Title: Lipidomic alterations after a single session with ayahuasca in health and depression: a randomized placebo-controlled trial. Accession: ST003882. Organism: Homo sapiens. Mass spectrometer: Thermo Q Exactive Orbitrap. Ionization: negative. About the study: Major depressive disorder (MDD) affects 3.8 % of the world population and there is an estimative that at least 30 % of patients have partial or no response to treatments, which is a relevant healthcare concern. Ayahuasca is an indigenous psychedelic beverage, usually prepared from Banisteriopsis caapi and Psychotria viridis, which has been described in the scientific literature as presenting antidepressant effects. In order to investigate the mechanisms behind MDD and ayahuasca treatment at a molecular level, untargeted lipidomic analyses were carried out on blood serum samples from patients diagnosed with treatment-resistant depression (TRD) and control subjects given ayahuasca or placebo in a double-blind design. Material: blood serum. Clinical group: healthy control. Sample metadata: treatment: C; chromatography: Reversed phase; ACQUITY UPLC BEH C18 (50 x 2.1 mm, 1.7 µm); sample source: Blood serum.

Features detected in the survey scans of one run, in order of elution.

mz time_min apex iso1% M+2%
467.3740 11.72 2.2e5 - -
466.4345 11.72 1.7e5 - -
415.2340 11.73 5.0e5 - -
345.2283 11.73 4.3e5 - -
684.5978 11.73 4.0e5 - -
417.2497 11.73 3.4e5 - -
297.1705 11.73 2.5e5 - -
329.1972 11.73 2.5e5 - -
668.6027 11.73 2.2e5 - -
214.1895 11.73 2.0e5 - -
195.1028 11.73 2.0e5 - -
116.9287 11.73 1.7e5 - -
305.1608 11.75 4.3e5 - -
173.1183 11.75 3.7e5 - -
168.9142 11.75 3.4e5 - -
475.1750 11.75 2.7e5 - -
379.1977 11.75 2.6e5 - -
427.2339 11.75 2.6e5 - -
385.2598 11.75 2.3e5 - -
281.1748 11.75 2.3e5 - -
325.1421 11.75 2.0e5 - -
269.1030 11.75 1.9e5 - -
187.0612 11.75 1.8e5 - -
355.2855 11.76 2.9e5 - -
101.0608 11.76 1.8e5 - -
377.9669 11.77 2.0e5 - -
243.0874 11.77 1.8e5 - -
315.1811 11.78 4.2e5 - -
285.1346 11.78 3.6e5 - -
357.2285 11.78 2.7e5 - -
1163.8936 11.78 2.5e5 - -
670.5739 11.78 2.3e5 - -
343.1400 11.78 1.9e5 - -
387.1663 11.79 3.2e5 - -
323.2209 11.79 3.0e5 - -
353.3062 11.79 2.7e5 - -
748.5282 11.79 2.4e5 - -
687.5718 11.79 2.4e5 - -
489.1911 11.79 1.8e5 - -
457.9991 11.79 1.5e5 - -
269.1761 11.81 3.2e5 - -
396.1465 11.81 2.2e5 - -
369.2646 11.81 2.1e5 - -
616.3255 11.81 1.9e5 - -
459.2604 11.82 4.5e5 - -
495.4421 11.82 2.8e5 - -
261.1708 11.82 2.0e5 - -
231.1238 11.82 1.9e5 - -
381.2625 11.83 5.3e5 - -
371.2076 11.83 4.2e5 - -
477.2704 11.83 2.8e5 - -
137.0608 11.83 2.7e5 - -
297.1348 11.83 2.5e5 - -
264.1609 11.83 2.4e5 - -
320.1098 11.83 2.4e5 - -
211.0976 11.83 2.3e5 - -
533.2972 11.83 1.8e5 - -
150.0018 11.84 2.0e5 - -
391.2339 11.84 1.9e5 - -
357.1921 11.85 5.2e5 - -
239.1290 11.85 4.6e5 - -
311.2593 11.85 3.1e5 - -
325.2010 11.85 2.9e5 - -
315.2541 11.85 2.8e5 - -
475.2911 11.85 2.5e5 - -
424.3879 11.85 2.4e5 - -
465.9868 11.85 2.0e5 - -
366.2708 11.87 3.9e5 - -
389.2183 11.87 3.7e5 - -
366.9933 11.87 2.4e5 - -
423.4208 11.87 2.2e5 - -
178.9783 11.87 2.1e5 - -
197.0819 11.87 2.1e5 - -
198.9756 11.87 2.0e5 - -
435.2233 11.87 1.9e5 - -
475.1747 11.87 1.7e5 - -
415.2704 11.87 1.7e5 - -
403.2340 11.88 3.9e5 - -
473.2833 11.88 3.6e5 - -
375.2389 11.88 3.4e5 - -
112.0769 11.88 2.5e5 - -
208.0155 11.88 2.2e5 - -
128.0353 11.88 1.8e5 - -
517.2650 11.88 1.8e5 - -
301.1658 11.89 5.0e5 - -
403.2702 11.89 3.2e5 - -
229.1808 11.89 2.9e5 - -
392.1564 11.89 2.7e5 - -
117.0558 11.89 2.3e5 - -
247.1187 11.89 2.1e5 - -
403.1973 11.90 4.7e5 - -
413.2210 11.90 4.5e5 - -
411.3482 11.90 4.5e5 - -
347.1714 11.90 4.4e5 - -
394.1735 11.90 3.4e5 - -
432.9505 11.90 2.5e5 - -
371.2802 11.90 2.5e5 - -
149.0608 11.90 2.4e5 - -
443.2286 11.90 2.4e5 - -
277.1294 11.90 2.3e5 - -
464.0155 11.90 2.0e5 - -
214.1895 11.90 1.9e5 - -
429.2131 11.91 3.3e5 - -
445.2080 11.91 2.9e5 - -
139.0765 11.91 2.5e5 - -
355.1762 11.91 2.5e5 - -
477.3250 11.91 2.2e5 - -
385.2597 11.91 2.2e5 - -
233.1030 11.91 2.2e5 - -
479.3229 11.91 2.1e5 - -
515.3228 11.91 1.9e5 - -
355.2126 11.91 1.8e5 - -
323.1268 11.91 1.8e5 - -
197.1183 11.91 1.7e5 - -
406.2714 11.91 1.7e5 - -
369.2646 11.91 1.6e5 - -
298.2469 11.92 4.7e5 - -
215.1653 11.92 3.8e5 - -
283.2283 11.92 2.9e5 - -
131.0714 11.92 2.8e5 - -
338.2397 11.92 2.7e5 - -
427.3063 11.92 2.2e5 - -
314.1687 11.92 1.9e5 - -
535.2747 11.92 1.8e5 - -
255.1241 11.94 4.3e5 - -
287.1503 11.94 3.5e5 - -
395.1840 11.94 1.8e5 - -
371.2438 11.94 1.7e5 - -
339.1580 11.94 1.6e5 - -
275.1503 11.95 4.8e5 - -
213.1135 11.95 3.3e5 - -
172.1425 11.95 3.2e5 - -
385.2235 11.95 3.0e5 - -
517.3016 11.95 3.0e5 - -
425.3275 11.95 2.9e5 - -
387.2390 11.95 2.9e5 - -
253.1436 11.95 2.6e5 - -
168.0302 11.95 2.3e5 - -
591.5719 11.95 2.1e5 - -
431.1921 11.95 1.9e5 - -
405.2131 11.96 3.9e5 - -
257.2124 11.96 3.8e5 - -
311.2229 11.96 3.1e5 - -
519.1493 11.96 2.7e5 - -
343.2126 11.96 2.7e5 - -
495.4421 11.96 2.6e5 - -
359.2439 11.96 2.5e5 - -
397.1621 11.96 2.3e5 - -
144.1111 11.96 2.3e5 - -
501.3074 11.96 2.0e5 - -
317.1244 11.96 1.9e5 - -
371.1715 11.97 4.1e5 - -
303.1815 11.97 3.6e5 - -
399.2026 11.97 3.1e5 - -
141.0224 11.97 3.1e5 - -
459.3274 11.97 3.1e5 - -
203.0927 11.97 2.4e5 - -
331.2127 11.97 2.0e5 - -
380.1576 11.97 1.9e5 - -
536.2719 11.97 1.8e5 - -
279.1637 11.97 1.7e5 - -
343.1763 11.99 4.7e5 - -
299.1865 11.99 4.3e5 - -
301.1295 11.99 4.3e5 - -
445.2442 11.99 4.3e5 - -
287.1139 11.99 4.0e5 - -
270.2523 11.99 3.7e5 - -
319.1764 11.99 3.4e5 - -
309.2052 11.99 3.0e5 - -
111.0452 11.99 2.1e5 - -
126.9051 11.99 2.0e5 - -
452.2139 11.99 1.9e5 - -
253.2175 12.00 5.1e5 - -
301.2022 12.00 3.4e5 - -
531.3173 12.00 3.0e5 - -
245.1395 12.00 2.8e5 - -
197.0820 12.00 2.7e5 - -
469.0291 12.00 2.4e5 - -
214.1087 12.00 2.3e5 - -
279.1005 12.00 2.1e5 - -
145.0870 12.00 2.1e5 - -
221.1548 12.00 2.1e5 - -
173.0819 12.01 3.2e5 - -
255.1605 12.01 2.8e5 - -
447.2713 12.01 2.5e5 - -
494.2248 12.01 2.4e5 - -
125.0972 12.01 2.3e5 - -
267.1238 12.01 2.2e5 - -
151.0764 12.01 1.7e5 - -
325.3113 12.02 5.3e5 - -
296.0656 12.02 3.4e5 - -
261.1345 12.02 3.1e5 - -
549.5255 12.02 2.8e5 - -
409.3324 12.02 2.5e5 - -
166.0873 12.02 2.5e5 - -
321.1111 12.02 2.0e5 - -
466.4344 12.02 1.8e5 - -
333.1557 12.03 4.8e5 - -
303.1451 12.03 3.8e5 - -
453.3951 12.03 3.1e5 - -
383.3168 12.03 2.8e5 - -
287.2229 12.03 2.2e5 - -
313.1296 12.05 3.8e5 - -
241.1810 12.05 3.2e5 - -
201.1497 12.05 2.2e5 - -
257.0520 12.05 2.0e5 - -
383.2805 12.06 3.4e5 - -
110.9758 12.06 2.8e5 - -
377.2182 12.06 2.7e5 - -
227.0536 12.06 2.5e5 - -
325.1423 12.06 2.3e5 - -
687.5716 12.06 2.2e5 - -
459.2238 12.06 2.1e5 - -
471.2599 12.06 2.1e5 - -
353.3425 12.06 2.0e5 - -
508.2396 12.06 1.8e5 - -
275.1139 12.06 1.7e5 - -
186.1136 12.07 4.9e5 - -
363.2029 12.07 4.7e5 - -
333.1921 12.07 3.2e5 - -
206.9946 12.07 3.2e5 - -
399.2389 12.07 3.1e5 - -
461.2759 12.07 3.0e5 - -
313.2750 12.07 2.8e5 - -
509.3529 12.07 2.8e5 - -
141.0224 12.07 2.7e5 - -
340.2939 12.07 2.5e5 - -
421.2446 12.07 2.0e5 - -
437.1950 12.07 1.9e5 - -
435.2240 12.07 1.8e5 - -
201.0769 12.08 4.9e5 - -
225.1136 12.08 4.7e5 - -
473.2390 12.08 3.4e5 - -
373.2233 12.08 3.3e5 - -
487.2548 12.08 2.6e5 - -
341.1605 12.08 2.3e5 - -
264.1607 12.08 2.0e5 - -
352.2130 12.08 2.0e5 - -
212.1293 12.09 4.0e5 - -
213.0156 12.09 3.9e5 - -
457.2450 12.09 3.3e5 - -
419.2653 12.09 3.3e5 - -
112.0768 12.09 3.3e5 - -
661.5483 12.09 3.2e5 - -
257.1761 12.09 3.1e5 - -
670.5739 12.09 2.9e5 - -
283.1185 12.09 2.5e5 - -
137.0608 12.09 2.4e5 - -
547.3119 12.09 2.4e5 - -
777.6154 12.09 2.3e5 - -
282.2523 12.09 2.3e5 - -
439.3797 12.09 2.3e5 - -
353.2161 12.09 1.8e5 - -
311.2957 12.11 5.3e5 - -
187.1340 12.11 3.4e5 - -
199.1340 12.11 3.3e5 - -
214.1532 12.11 2.9e5 - -
125.0432 12.11 2.5e5 - -
279.1006 12.11 2.1e5 - -
395.3530 12.11 2.0e5 - -
501.3072 12.11 2.0e5 - -
397.3322 12.12 3.4e5 - -
353.1731 12.12 3.0e5 - -
153.0921 12.12 3.0e5 - -
450.1983 12.12 2.5e5 - -
126.9051 12.12 2.3e5 - -
291.1452 12.12 2.2e5 - -
489.1910 12.12 1.9e5 - -
306.0266 12.12 1.8e5 - -
381.1323 12.12 1.8e5 - -
514.3043 12.12 1.7e5 - -
395.1837 12.12 1.7e5 - -
285.2073 12.13 5.2e5 - -
289.1295 12.13 4.9e5 - -
359.2440 12.13 2.1e5 - -
209.0671 12.14 2.8e5 - -
357.1560 12.14 2.7e5 - -
468.3082 12.14 2.5e5 - -
382.3410 12.14 2.2e5 - -
523.2557 12.14 1.9e5 - -
229.0382 12.14 1.8e5 - -
351.1578 12.14 1.6e5 - -
271.1554 12.15 2.6e5 - -
329.1971 12.15 2.4e5 - -
206.1551 12.15 2.1e5 - -
297.1706 12.15 1.9e5 - -
355.2124 12.15 1.8e5 - -
419.2284 12.17 3.7e5 - -
266.1516 12.17 3.4e5 - -
531.2821 12.17 3.3e5 - -
320.1100 12.17 2.4e5 - -
325.1651 12.17 2.4e5 - -
317.0372 12.17 2.0e5 - -
126.0925 12.17 1.9e5 - -
245.1759 12.17 1.9e5 - -
371.2802 12.17 1.9e5 - -
167.0713 12.17 1.8e5 - -
150.0019 12.17 1.7e5 - -
345.1557 12.18 5.0e5 - -
155.1078 12.18 3.8e5 - -
345.1920 12.18 3.5e5 - -
391.1977 12.18 3.3e5 - -
197.9632 12.18 3.1e5 - -
256.2001 12.18 2.9e5 - -
159.1026 12.18 2.8e5 - -
194.9887 12.18 2.7e5 - -
243.1965 12.18 2.5e5 - -
341.2064 12.18 2.3e5 - -
214.1896 12.18 2.2e5 - -
293.0801 12.18 2.0e5 - -
392.1565 12.18 1.8e5 - -
545.3329 12.18 1.8e5 - -
225.1497 12.18 1.8e5 - -
261.1708 12.18 1.6e5 - -
401.2183 12.19 5.1e5 - -
361.1872 12.19 4.2e5 - -
183.1027 12.19 3.5e5 - -
287.1866 12.19 3.4e5 - -
489.2707 12.19 3.3e5 - -
321.1556 12.19 2.9e5 - -
447.2238 12.19 2.7e5 - -
391.2339 12.19 2.1e5 - -
479.3229 12.19 1.8e5 - -
337.1063 12.19 1.4e5 - -
375.1665 12.20 4.6e5 - -
309.1738 12.20 4.1e5 - -
211.1340 12.20 3.5e5 - -
387.2755 12.20 1.9e5 - -
465.2259 12.20 1.6e5 - -
187.0976 12.21 4.0e5 - -
283.1554 12.21 3.5e5 - -
367.2854 12.21 3.1e5 - -
478.2295 12.21 2.5e5 - -
385.2233 12.21 2.3e5 - -
355.1761 12.21 2.0e5 - -
431.2650 12.21 1.9e5 - -
509.2522 12.21 1.8e5 - -
208.0156 12.23 3.1e5 - -
141.0227 12.23 2.7e5 - -
231.1239 12.23 2.4e5 - -
228.0408 12.23 1.8e5 - -
507.4782 12.24 3.5e5 - -
501.2710 12.24 2.9e5 - -
397.1997 12.24 2.1e5 - -
471.2600 12.25 1.9e5 - -
435.2603 12.25 1.6e5 - -
415.1975 12.26 4.0e5 - -
269.1396 12.26 3.2e5 - -
401.1816 12.26 3.0e5 - -
457.2809 12.26 2.5e5 - -
170.9112 12.26 2.3e5 - -
287.9945 12.26 2.1e5 - -
227.1291 12.27 4.4e5 - -
215.1290 12.27 4.1e5 - -
327.1453 12.27 3.4e5 - -
352.2131 12.27 2.4e5 - -
369.1914 12.27 1.9e5 - -
144.1111 12.27 1.9e5 - -
313.2387 12.29 4.0e5 - -
271.1917 12.29 3.6e5 - -
433.2444 12.29 3.1e5 - -
468.3079 12.29 2.7e5 - -
453.2259 12.29 2.2e5 - -
325.1651 12.29 1.8e5 - -
380.1579 12.29 1.8e5 - -
383.2441 12.29 1.6e5 - -
360.0166 12.30 2.5e5 - -
317.0369 12.30 2.2e5 - -
365.2362 12.30 1.5e5 - -
519.1491 12.31 2.7e5 - -
127.0401 12.31 2.3e5 - -
314.1686 12.31 1.7e5 - -
475.2551 12.32 4.6e5 - -
477.2705 12.32 2.8e5 - -
437.1949 12.32 2.3e5 - -
494.2244 12.32 1.9e5 - -
394.2707 12.32 1.9e5 - -
141.0533 12.32 1.7e5 - -
257.1033 12.33 5.0e5 - -
643.5547 12.33 2.7e5 - -
227.0538 12.33 2.7e5 - -
187.0613 12.33 2.0e5 - -
427.2339 12.33 1.9e5 - -
207.0663 12.33 1.7e5 - -
432.9512 12.33 1.5e5 - -
133.9918 12.35 3.7e5 - -
285.1710 12.35 3.1e5 - -
343.2124 12.35 2.7e5 - -
347.2076 12.35 2.5e5 - -
343.1400 12.35 2.5e5 - -
276.9589 12.35 2.2e5 - -
395.1839 12.35 2.1e5 - -
221.1548 12.35 2.1e5 - -
452.2141 12.35 2.0e5 - -
194.9887 12.35 2.0e5 - -
113.0609 12.36 4.4e5 - -
329.2335 12.36 3.2e5 - -
327.2178 12.36 3.0e5 - -
409.4050 12.36 2.5e5 - -
351.2521 12.36 2.1e5 - -
